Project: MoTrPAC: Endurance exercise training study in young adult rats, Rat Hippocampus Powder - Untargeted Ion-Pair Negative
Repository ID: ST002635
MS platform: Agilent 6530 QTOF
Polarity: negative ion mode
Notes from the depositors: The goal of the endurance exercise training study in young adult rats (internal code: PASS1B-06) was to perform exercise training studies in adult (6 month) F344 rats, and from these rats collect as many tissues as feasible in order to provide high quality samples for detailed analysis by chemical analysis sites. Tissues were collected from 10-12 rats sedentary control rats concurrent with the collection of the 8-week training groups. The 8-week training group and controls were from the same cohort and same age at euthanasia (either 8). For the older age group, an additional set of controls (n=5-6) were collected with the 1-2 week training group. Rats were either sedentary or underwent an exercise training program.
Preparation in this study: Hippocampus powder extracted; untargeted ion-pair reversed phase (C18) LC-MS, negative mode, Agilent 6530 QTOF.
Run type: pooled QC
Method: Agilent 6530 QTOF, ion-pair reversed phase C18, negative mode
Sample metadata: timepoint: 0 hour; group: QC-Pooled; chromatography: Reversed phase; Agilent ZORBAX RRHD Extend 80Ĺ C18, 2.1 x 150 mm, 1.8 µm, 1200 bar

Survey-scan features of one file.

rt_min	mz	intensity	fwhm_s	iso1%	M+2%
7.20	820.089	2.0e3	8	32	-
7.20	603.049	1.3e3	12	-	-
7.20	408.011	1.2e3	5	-	-
7.20	943.620	1.1e3	5	-	-
7.21	698.079	3.5e3	9	40	54
7.21	859.136	2.5e3	6	49	62
7.21	818.058	2.5e3	9	42	-
7.21	874.108	2.1e3	8	-	-
7.21	802.020	1.6e3	9	-	-
7.21	686.159	1.3e3	13	52	-
7.21	718.019	1.0e3	8	-	-
7.23	720.052	3.4e3	8	33	37
7.23	1015.637	2.5e3	8	81	-
7.23	1064.629	2.1e3	8	59	-
7.23	612.070	1.9e3	8	-	-
7.23	270.029	1.6e3	10	-	-
7.23	655.995	1.3e3	13	-	-
7.23	809.154	1.3e3	10	-	-
7.23	826.109	1.3e3	11	-	-
7.23	798.031	1.1e3	8	-	-
7.23	766.087	1.0e3	9	-	-
7.23	1024.108	1.0e3	12	-	-
7.23	730.085	9.9e2	9	-	-
7.23	880.032	9.3e2	13	-	-
7.25	952.140	2.9e3	7	36	-
7.25	674.337	2.2e3	8	-	-
7.25	726.043	1.2e3	10	-	-
7.25	842.075	1.2e3	11	-	-
7.25	881.117	1.2e3	5	-	-
7.26	236.024	1.2e3	6	-	-
7.26	1177.164	9.4e2	9	-	-
7.28	322.044	3.3e3	10	-	-
7.28	1105.109	2.2e3	6	52	-
7.28	508.109	1.6e3	6	-	-
7.28	966.094	1.3e3	13	-	-
7.28	960.083	9.9e2	10	-	-
7.30	1023.100	2.0e3	7	-	-
7.30	1029.113	1.7e3	7	52	-
7.30	358.948	1.7e3	9	-	-
7.30	928.134	1.1e3	6	-	-
